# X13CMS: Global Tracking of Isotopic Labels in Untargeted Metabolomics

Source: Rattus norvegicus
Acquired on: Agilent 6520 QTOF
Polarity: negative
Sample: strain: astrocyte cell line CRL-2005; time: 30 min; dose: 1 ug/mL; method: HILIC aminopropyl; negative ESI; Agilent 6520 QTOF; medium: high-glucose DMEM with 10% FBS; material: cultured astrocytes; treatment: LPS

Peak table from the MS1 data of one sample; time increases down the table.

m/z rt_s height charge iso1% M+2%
297.881 906 5.2e3 - - -
784.506 906 4.6e3 - - -
355.839 906 4.6e3 - - -
415.794 906 4.4e3 - - -
125.006 906 4.3e3 - - -
533.705 906 4.2e3 - - -
651.617 906 3.8e3 - - -
785.483 906 3.7e3 2 59 -
126.003 906 3.6e3 - - -
593.660 906 3.5e3 - - -
189.032 906 3.5e3 - - -
475.748 906 3.2e3 - - -
624.536 906 3.1e3 - - -
859.477 906 3.1e3 - - -
332.748 906 3.0e3 - - -
665.063 906 2.6e3 - - -
635.082 906 2.5e3 - - -
620.542 907 1.5e4 1 40 59
618.544 907 1.3e4 1 65 -
678.500 907 1.2e4 1 47 60
798.411 907 1.1e4 - - -
676.503 907 1.0e4 1 68 -
590.563 907 9.8e3 - - -
648.524 907 8.9e3 - - -
589.566 907 8.3e3 - - -
591.562 907 8.3e3 1 62 38
649.521 907 8.3e3 - - -
791.456 907 8.3e3 - - -
647.526 907 7.1e3 - - -
790.434 907 7.0e3 - - -
650.520 907 6.6e3 1 65 -
616.549 907 6.6e3 - - -
787.470 907 6.5e3 1 58 -
357.836 907 6.4e3 - - -
707.480 907 6.0e3 - - -
588.568 907 5.7e3 - - -
800.409 907 5.4e3 - - -
649.617 907 5.4e3 - - -
885.450 907 5.3e3 - - -
617.546 907 5.0e3 - - -
